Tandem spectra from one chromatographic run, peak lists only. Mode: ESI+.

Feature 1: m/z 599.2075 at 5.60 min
strong (>30%): 511.188 555.188 580.257
medium (5-30%): 260.974 316.209 340.993 343.741 361.223 423.165 467.288 494.054 518.835 534.997 549.209 556.235 557.147 568.168 579.294

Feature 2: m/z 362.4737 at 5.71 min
strong (>30%): 282.279 308.284 326.239 344.288
medium (5-30%): 212.147 230.169 242.207 264.243 283.267 290.291 300.305 306.260 307.308 309.229 327.269 342.224 343.249 345.253

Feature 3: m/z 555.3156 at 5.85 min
strong (>30%): 424.303 449.227 493.168 511.146 518.192 519.181 522.928 535.958 536.176 536.890 539.022
medium (5-30%): 374.018 464.072 469.031 473.962 491.997 492.810 525.122

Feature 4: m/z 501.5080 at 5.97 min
strong (>30%): 441.199
medium (5-30%): 285.100 439.148 442.189 443.149 456.085 465.141 479.929 482.095 483.161 484.181 485.116
weak (<5%): 275.059 320.125 373.074 455.051 481.199 484.700

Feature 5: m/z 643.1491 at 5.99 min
strong (>30%): 196.087 504.109 555.187 599.253 623.157 624.270 625.115 641.276
medium (5-30%): 197.089 488.090 493.239 580.093 580.972 592.125 600.037 612.030 614.111 626.141

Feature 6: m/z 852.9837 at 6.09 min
strong (>30%): 706.376 707.416
medium (5-30%): 398.344 708.374
weak (<5%): 399.154 399.369 400.220 560.326 561.347 660.334 675.459 748.422

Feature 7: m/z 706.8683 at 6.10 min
strong (>30%): 398.367 560.308 561.316
medium (5-30%): 380.295 399.325 562.310
weak (<5%): 381.117 400.248 548.491 560.801 562.483

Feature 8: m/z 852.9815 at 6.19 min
strong (>30%): 706.411 707.423
medium (5-30%): 398.314 399.349 708.455
weak (<5%): 366.304 380.262 560.343 561.220 562.399

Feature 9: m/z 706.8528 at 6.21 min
strong (>30%): 398.305 560.371 561.346
medium (5-30%): 399.343 562.321
weak (<5%): 380.286 381.308

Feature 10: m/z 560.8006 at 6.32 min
strong (>30%): 398.310
medium (5-30%): 380.339 381.306 399.347 400.353
weak (<5%): 253.194 276.178 345.805 383.220 429.116 434.099 512.117 524.135 535.087 541.024 542.429 543.218 544.200

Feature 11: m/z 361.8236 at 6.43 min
strong (>30%): 324.293 326.285 342.292 344.270
medium (5-30%): 272.223 282.263 294.292 296.292 297.270 306.280 307.254 308.281 312.266 325.273 327.294 330.250 343.296 345.292

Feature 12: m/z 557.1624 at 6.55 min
strong (>30%): 524.980 525.990 538.977 541.996 542.955
medium (5-30%): 497.022 526.969 529.021 539.951 543.945 555.225
weak (<5%): 480.908 497.986 523.961 525.433 528.004 530.121 540.990

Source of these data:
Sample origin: Fungi
Instrument: amaZon X
Preparation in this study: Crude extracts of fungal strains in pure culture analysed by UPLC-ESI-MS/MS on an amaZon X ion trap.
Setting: root endosphere isolate
Material: crude extract of pure fungal culture
Method: UPLC-ESI-MS/MS, amaZon X
Dataset: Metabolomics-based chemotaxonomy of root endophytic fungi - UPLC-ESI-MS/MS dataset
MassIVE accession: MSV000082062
